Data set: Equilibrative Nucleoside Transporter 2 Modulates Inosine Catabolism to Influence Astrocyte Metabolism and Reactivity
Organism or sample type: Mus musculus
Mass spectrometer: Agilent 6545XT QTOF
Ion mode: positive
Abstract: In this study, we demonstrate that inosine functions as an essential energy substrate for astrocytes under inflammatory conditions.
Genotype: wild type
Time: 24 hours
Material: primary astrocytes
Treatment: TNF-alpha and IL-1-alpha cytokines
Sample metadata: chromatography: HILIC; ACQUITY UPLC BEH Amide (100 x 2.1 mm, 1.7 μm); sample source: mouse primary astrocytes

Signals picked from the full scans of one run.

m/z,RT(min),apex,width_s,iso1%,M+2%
512.039,5.48,3.6e2,2,-,-
438.845,5.48,3.0e2,4,-,-
348.070,5.49,8.1e2,3,-,-
590.240,5.49,5.3e2,5,-,-
324.058,5.54,4.2e2,3,-,-
125.071,5.54,2.8e2,3,-,-
101.060,5.55,4.1e2,9,-,-
179.982,5.56,1.3e3,5,-,-
283.045,5.56,8.8e2,3,-,-
321.000,5.56,6.0e2,3,-,-
120.966,5.56,5.1e2,10,-,-
305.027,5.56,1.0e3,3,-,-
95.086,5.57,7.6e2,15,-,-
532.185,5.57,5.4e2,2,-,-
155.070,5.57,4.2e2,12,-,-
123.117,5.57,3.6e2,10,-,-
217.938,5.58,6.5e2,6,-,-
425.362,5.58,3.8e2,11,-,-
201.963,5.59,1.2e3,6,-,-
427.377,5.59,5.0e2,13,-,-
111.080,5.59,4.9e2,11,-,-
185.990,5.59,4.7e2,5,-,-
121.101,5.59,4.0e2,13,-,-
169.085,5.59,4.0e2,11,-,-
299.941,5.59,3.8e2,5,-,-
84.045,5.60,8.4e2,8,-,-
251.982,5.60,5.1e2,19,-,-
223.977,5.61,1.0e3,19,-,-
99.044,5.61,4.9e2,55,-,-
109.064,5.61,4.7e2,13,-,-
109.101,5.61,4.7e2,14,-,-
122.097,5.61,4.6e2,46,-,-
109.076,5.61,4.0e2,8,-,-
79.054,5.61,4.3e2,10,-,-
165.054,5.61,3.6e2,13,-,-
124.086,5.61,3.1e2,9,-,-
211.038,5.62,8.4e2,3,-,-
378.036,5.62,7.5e2,3,-,-
362.062,5.62,7.0e2,3,-,-
130.050,5.62,6.4e2,7,-,-
322.070,5.62,5.4e2,2,-,-
153.091,5.62,3.8e2,10,-,-
193.028,5.62,3.7e2,2,-,-
346.126,5.63,6.4e2,3,-,-
123.055,5.63,3.7e2,8,-,-
55.054,5.63,3.7e2,7,-,-
182.081,5.63,3.7e2,13,-,-
129.102,5.63,3.3e2,12,-,-
127.074,5.63,3.2e2,10,-,-
265.049,5.63,3.2e2,2,-,-
121.064,5.63,3.0e2,7,-,-
399.347,5.64,6.5e2,15,-,-
132.076,5.64,3.8e2,9,-,-
191.012,5.64,3.6e2,2,-,-
154.086,5.64,3.1e2,4,-,-
152.057,5.65,4.5e2,2,-,-
152.070,5.65,3.9e2,3,-,-
125.071,5.65,3.2e2,5,-,-
98.060,5.65,3.0e2,3,-,-
77.038,5.66,5.1e2,14,-,-
142.948,5.66,4.8e2,7,-,-
110.071,5.66,6.7e2,15,-,-
294.854,5.66,6.4e2,6,-,-
139.050,5.66,5.1e2,11,-,-
278.880,5.66,5.1e2,6,-,-
138.066,5.66,4.9e2,13,-,-
78.985,5.66,4.7e2,11,-,-
139.075,5.66,4.2e2,10,-,-
201.102,5.67,7.4e2,10,-,-
124.076,5.67,4.7e2,5,-,-
180.904,5.67,4.1e2,5,-,-
128.070,5.67,3.9e2,10,-,-
122.081,5.67,3.8e2,7,-,-
414.812,5.67,3.4e2,3,-,-
291.129,5.68,7.1e2,3,-,-
196.877,5.68,5.2e2,4,-,-
115.076,5.68,4.7e2,11,-,-
748.297,5.68,3.1e2,2,-,-
107.086,5.69,3.7e2,12,-,-
100.076,5.69,3.5e2,7,-,-
110.097,5.70,3.7e2,9,-,-
86.060,5.71,5.6e2,13,-,-
750.148,5.71,5.2e2,2,-,-
405.094,5.74,1.1e3,4,-,-
341.987,5.74,1.0e3,8,-,-
366.053,5.74,9.7e2,7,-,-
56.049,5.74,8.8e2,6,-,-
244.039,5.74,8.2e2,8,-,-
102.091,5.74,5.5e2,7,-,-
158.951,5.74,5.4e2,15,-,-
357.961,5.74,5.0e2,8,-,-
451.141,5.75,1.1e3,4,-,-
469.152,5.75,6.5e2,4,-,-
162.955,5.75,5.0e2,6,-,-
487.096,5.75,4.7e2,2,-,-
342.017,5.76,7.5e2,7,-,-
304.097,5.77,1.1e3,8,-,-
326.013,5.77,6.1e2,9,-,-
604.256,5.77,4.2e2,2,-,-
196.877,5.79,5.2e2,5,-,-
382.074,5.80,3.3e2,3,-,-
771.628,5.81,4.7e2,2,-,-
771.880,5.81,4.9e2,2,-,-
112.113,5.81,4.5e2,5,-,-
212.850,5.82,4.8e2,2,-,-
139.050,5.82,4.7e2,4,-,-
146.165,5.82,4.3e2,3,-,-
174.896,5.83,4.3e2,5,-,-
124.076,5.84,4.9e2,7,-,-
116.071,5.84,4.7e2,3,-,-
180.904,5.84,4.3e2,4,-,-
111.081,5.84,4.3e2,3,-,-
59.060,5.85,5.0e2,8,-,-
124.085,5.85,2.9e2,5,-,-
743.085,5.86,5.3e2,5,122,-
56.049,5.86,3.6e2,6,-,-
187.081,5.87,3.8e2,2,-,-
111.044,5.87,3.7e2,24,-,-
691.066,5.87,3.6e2,3,-,-
726.151,5.88,1.2e3,3,-,-
195.138,5.88,3.0e2,7,-,-
155.107,5.88,2.3e2,2,-,-
1014.995,5.89,1.4e3,3,19,-
1036.976,5.89,4.8e2,4,-,-
1052.949,5.89,4.5e2,3,-,-
567.939,5.90,1.3e3,9,-,-
182.081,5.90,5.6e2,12,-,-
583.913,5.91,6.6e2,7,-,-
85.065,5.91,3.6e2,7,-,-
82.998,5.91,3.1e2,4,-,-
551.965,5.91,9.2e2,7,-,-
337.141,5.91,4.3e2,8,-,-
107.086,5.91,3.7e2,12,-,-
258.110,5.93,1.1e3,8,-,-
712.189,5.93,6.6e2,2,-,-
109.051,5.93,4.1e2,8,-,-
547.957,5.93,3.9e2,4,-,-
115.076,5.94,3.6e2,14,-,-
111.080,5.95,5.8e2,10,-,-
322.077,5.95,5.4e2,2,-,-
183.101,5.95,2.7e2,4,-,-
360.032,5.96,1.2e3,2,-,-
344.058,5.96,1.0e3,3,-,-
130.050,5.96,4.5e2,5,-,-
121.064,5.96,3.8e2,9,-,-
119.087,5.96,3.4e2,16,-,-
154.086,5.96,3.7e2,7,-,-
93.070,5.97,8.1e2,47,-,-
124.076,5.97,4.4e2,5,-,-
155.070,5.97,4.1e2,10,-,-
429.239,5.99,2.9e2,7,-,-
109.076,6.00,4.9e2,18,-,-
391.284,6.00,2.5e2,5,-,-
123.117,6.01,3.5e2,14,-,-
251.982,6.01,3.3e2,15,-,-
157.169,6.01,3.0e2,4,-,-
359.123,6.01,3.0e2,6,-,-
73.085,6.02,3.3e2,5,-,-
250.986,6.02,3.0e2,4,-,-
218.859,6.02,2.8e2,3,-,-
70.065,6.03,1.3e3,9,-,-
114.103,6.03,7.5e2,8,-,-
115.086,6.03,4.7e2,8,-,-
131.100,6.03,4.5e2,6,-,-
177.125,6.03,4.4e2,9,-,-
174.896,6.03,3.3e2,8,-,-
117.073,6.04,6.6e2,8,-,-
91.054,6.04,5.0e2,17,-,-
180.904,6.04,4.9e2,14,-,-
133.098,6.04,4.8e2,8,-,-
124.086,6.04,3.2e2,14,-,-
98.060,6.05,5.3e2,15,-,-
129.102,6.05,4.3e2,19,-,-
152.057,6.06,6.3e2,3,-,-
466.012,6.06,5.7e2,4,-,-
131.129,6.06,4.5e2,7,-,-
481.986,6.06,3.9e2,3,-,-
165.054,6.06,3.7e2,16,-,-
95.060,6.06,3.3e2,5,-,-
110.071,6.07,1.0e3,16,-,-
438.116,6.07,7.5e2,3,-,-
112.087,6.07,4.9e2,9,-,-
196.877,6.08,6.3e2,13,-,-
79.054,6.08,5.4e2,64,-,-
144.927,6.08,4.5e2,9,-,-
142.947,6.08,3.5e2,9,-,-
108.080,6.09,4.2e2,24,-,-
99.099,6.09,3.7e2,6,-,-
203.222,6.09,3.1e2,3,-,-
735.114,6.10,5.3e2,3,-,-
734.864,6.10,4.1e2,2,-,-
979.481,6.11,5.4e2,2,-,-
216.226,6.11,5.7e2,8,-,-
144.113,6.11,3.7e2,6,-,-
164.929,6.11,3.5e2,8,-,-
127.098,6.11,2.6e2,4,-,-
223.976,6.12,8.8e2,17,-,-
200.094,6.12,6.4e2,13,-,-
160.901,6.12,6.4e2,13,-,-
124.076,6.12,3.9e2,6,-,-
218.859,6.12,3.3e2,5,-,-
125.071,6.13,3.9e2,16,-,-
250.987,6.13,2.9e2,5,-,-
143.117,6.13,2.9e2,7,-,-
98.975,6.14,5.6e2,5,-,-
560.886,6.15,4.3e2,2,-,-
101.060,6.15,4.3e2,58,-,-
528.938,6.15,4.1e2,2,-,-
429.240,6.15,4.0e2,11,-,-
506.956,6.15,1.3e3,3,-,-
522.930,6.15,1.1e3,3,-,-
544.911,6.15,7.3e2,2,-,-
425.362,6.16,3.1e2,19,-,-
128.070,6.17,5.4e2,48,-,-
180.998,6.17,3.7e2,2,-,-
556.135,6.18,8.6e2,2,-,-
183.102,6.18,2.8e2,7,-,-
421.328,6.18,2.7e2,2,-,-
359.123,6.19,4.8e2,24,-,-
123.055,6.19,4.3e2,20,-,-
115.076,6.19,4.2e2,7,-,-
186.078,6.19,2.9e2,4,-,-
84.045,6.20,9.2e2,7,-,-
114.066,6.20,4.2e2,3,-,-
408.178,6.20,2.9e2,4,-,-
744.080,6.20,1.1e3,4,-,-
307.083,6.20,1.0e3,5,-,-
935.969,6.20,5.5e2,3,82,-
624.316,6.20,4.0e2,2,86,-
154.086,6.20,3.3e2,7,-,-
810.136,6.20,3.3e2,2,-,-
123.117,6.20,2.9e2,7,-,-
669.076,6.21,9.8e2,4,-,-
130.050,6.21,8.8e2,6,-,-
657.120,6.21,8.0e2,6,-,-
484.115,6.21,7.9e2,4,-,-
172.181,6.21,3.8e2,13,-,-
337.141,6.22,3.4e2,13,-,-
673.094,6.23,1.0e3,7,-,-
446.134,6.23,3.6e2,5,-,-
275.567,6.23,3.0e2,3,-,-
307.584,6.24,5.2e2,2,-,-
689.067,6.25,4.1e2,4,-,-
235.060,6.25,3.5e2,4,-,-
375.098,6.25,7.7e2,8,-,-
695.076,6.25,4.1e2,6,-,-
281.048,6.25,4.0e2,5,-,-
205.035,6.25,3.5e2,7,-,-
430.160,6.25,2.8e2,3,-,-
180.998,6.26,4.4e2,19,-,-
137.097,6.26,3.9e2,17,-,-
198.197,6.27,1.1e3,16,-,-
195.138,6.27,3.7e2,11,-,-
105.954,6.30,6.6e2,16,-,-
90.935,6.30,5.4e2,15,-,-
463.317,6.30,3.6e2,28,-,-
302.156,6.30,2.7e2,4,-,-
111.044,6.30,2.7e2,6,-,-
437.302,6.30,3.4e2,32,-,-
153.138,6.32,6.6e2,77,-,-
124.086,6.32,3.4e2,7,-,-
95.060,6.32,3.4e2,5,-,-
251.982,6.32,3.2e2,11,-,-
113.060,6.33,4.9e2,69,-,-
629.243,6.33,4.7e2,4,-,-
521.946,6.33,4.1e2,3,-,-
176.875,6.33,4.0e2,8,-,-
505.971,6.34,6.5e2,3,-,-
543.928,6.34,3.1e2,3,-,-
103.955,6.35,1.4e3,45,-,-
581.185,6.35,7.7e2,3,-,-
112.076,6.35,4.3e2,36,-,-
85.065,6.35,4.2e2,9,-,-
425.362,6.35,3.2e2,22,-,-
320.217,6.36,5.5e2,9,-,-
164.929,6.36,4.1e2,6,-,-
142.948,6.36,3.4e2,6,-,-
147.113,6.37,1.2e3,7,-,-
210.196,6.37,4.8e2,47,-,-
102.091,6.37,3.1e2,4,-,-
95.024,6.38,4.1e2,8,-,-
413.212,6.39,9.4e2,6,-,-
427.377,6.39,3.7e2,58,-,-
218.859,6.39,3.4e2,11,-,-
123.116,6.39,3.2e2,7,-,-
170.118,6.39,3.0e2,8,-,-
143.154,6.40,6.4e2,77,-,-
429.239,6.40,3.2e2,20,-,-
246.155,6.40,1.3e3,6,-,-
180.904,6.40,5.1e2,62,-,-
196.877,6.40,4.4e2,34,-,-
144.138,6.42,4.1e2,6,-,-
391.284,6.42,2.6e2,4,-,-
157.169,6.43,3.5e2,13,-,-
124.076,6.44,4.8e2,3,-,-
561.951,6.45,7.1e2,6,-,-
567.960,6.45,4.2e2,4,-,-
545.978,6.46,1.2e3,6,-,-
583.933,6.46,6.4e2,5,-,-
258.110,6.46,3.9e2,3,-,-
212.095,6.47,3.2e2,5,-,-
262.050,6.47,3.1e2,4,-,-
165.054,6.48,3.5e2,12,-,-
95.060,6.48,3.3e2,3,-,-
111.080,6.50,6.2e2,28,-,-
113.046,6.50,5.1e2,18,-,-
140.056,6.50,4.6e2,19,-,-
137.096,6.50,3.6e2,10,-,-
176.875,6.50,3.6e2,30,-,-
205.035,6.52,3.3e2,6,-,-
139.075,6.53,4.5e2,205,-,-
154.086,6.53,3.6e2,13,-,-
124.086,6.53,3.6e2,6,-,-
132.076,6.54,5.3e2,47,-,-
121.040,6.55,3.1e2,3,-,-
143.117,6.55,2.5e2,4,-,-
184.180,6.55,3.0e2,3,-,-
171.149,6.56,1.3e3,7,-,-
176.123,6.56,3.3e2,9,-,-
100.076,6.58,8.8e2,10,-,-
109.064,6.58,4.4e2,11,-,-
240.170,6.58,3.1e2,5,-,-
484.275,6.59,1.4e3,5,30,-
359.123,6.60,2.9e2,2,-,-
125.071,6.60,4.1e2,32,-,-
251.982,6.60,3.5e2,10,-,-
94.064,6.60,3.4e2,6,-,-
183.102,6.60,2.7e2,9,-,-
164.929,6.61,3.3e2,10,-,-
421.328,6.62,2.7e2,4,-,-
111.080,6.63,5.0e2,8,-,-
157.169,6.63,3.1e2,9,-,-
129.102,6.64,6.3e2,11,-,-
95.060,6.64,3.6e2,8,-,-
463.316,6.65,2.9e2,14,-,-
147.113,6.65,9.3e2,5,-,-
250.986,6.65,3.4e2,12,-,-
434.260,6.66,4.8e2,8,-,-
180.998,6.67,3.0e2,7,-,-
113.114,6.68,2.9e2,6,-,-
99.099,6.70,4.9e2,88,-,-
142.142,6.70,5.8e2,156,-,-
98.975,6.70,5.6e2,149,-,-
121.064,6.70,3.3e2,2,-,-
157.169,6.70,3.0e2,3,-,-
218.859,6.70,2.9e2,5,-,-
421.328,6.71,2.7e2,3,-,-
165.054,6.72,4.2e2,3,-,-
143.117,6.72,3.8e2,12,-,-
164.929,6.74,4.1e2,6,-,-
55.054,6.75,6.4e2,23,-,-
123.116,6.75,2.9e2,11,-,-
183.109,6.75,3.9e2,4,-,-
56.049,6.76,2.8e2,5,-,-
111.044,6.80,4.1e2,33,-,-
230.132,6.80,3.6e2,19,-,-
119.087,6.80,3.1e2,26,-,-
117.102,6.81,1.3e3,6,-,-
100.075,6.81,1.2e3,8,-,-
263.170,6.81,4.7e2,24,-,-
112.051,6.81,2.5e2,5,-,-
244.147,6.83,6.4e2,20,-,-
325.160,6.86,4.5e2,8,-,-
121.064,6.86,3.1e2,3,-,-
229.155,6.86,2.6e2,3,-,-
310.186,6.87,5.2e2,6,-,-
147.169,6.87,4.7e2,59,-,-
154.085,6.87,2.9e2,3,-,-
200.094,6.89,7.8e2,36,-,-
195.122,6.89,3.4e2,10,-,-
142.032,6.90,6.2e2,24,-,-
108.080,6.90,4.9e2,41,-,-
152.070,6.90,4.7e2,110,-,-
427.376,6.90,3.1e2,5,-,-
291.184,6.91,7.2e2,17,-,-
199.132,6.91,3.6e2,5,-,-
124.076,6.93,4.8e2,5,-,-
115.076,6.93,3.4e2,10,-,-
196.877,6.93,3.4e2,4,-,-
110.096,6.94,1.0e3,87,-,-
123.055,6.95,3.9e2,15,-,-
95.060,6.95,3.8e2,4,-,-
94.065,6.95,2.9e2,4,-,-
109.064,6.95,4.7e2,12,-,-
137.096,6.96,3.3e2,5,-,-
121.064,6.96,2.4e2,3,-,-
82.065,6.97,1.1e3,181,-,-
425.362,6.97,3.2e2,27,-,-
212.094,6.97,2.9e2,9,-,-
187.143,6.98,7.0e2,10,-,-
112.076,6.98,4.3e2,12,-,-
124.086,6.98,3.0e2,6,-,-
463.316,6.99,2.8e2,5,-,-
251.981,7.00,3.8e2,39,-,-
179.128,7.00,3.2e2,9,-,-
183.102,7.00,3.6e2,4,-,-
101.060,7.02,4.5e2,37,-,-
337.141,7.02,3.5e2,6,-,-
429.238,7.02,3.0e2,11,-,-
154.086,7.03,2.9e2,7,-,-
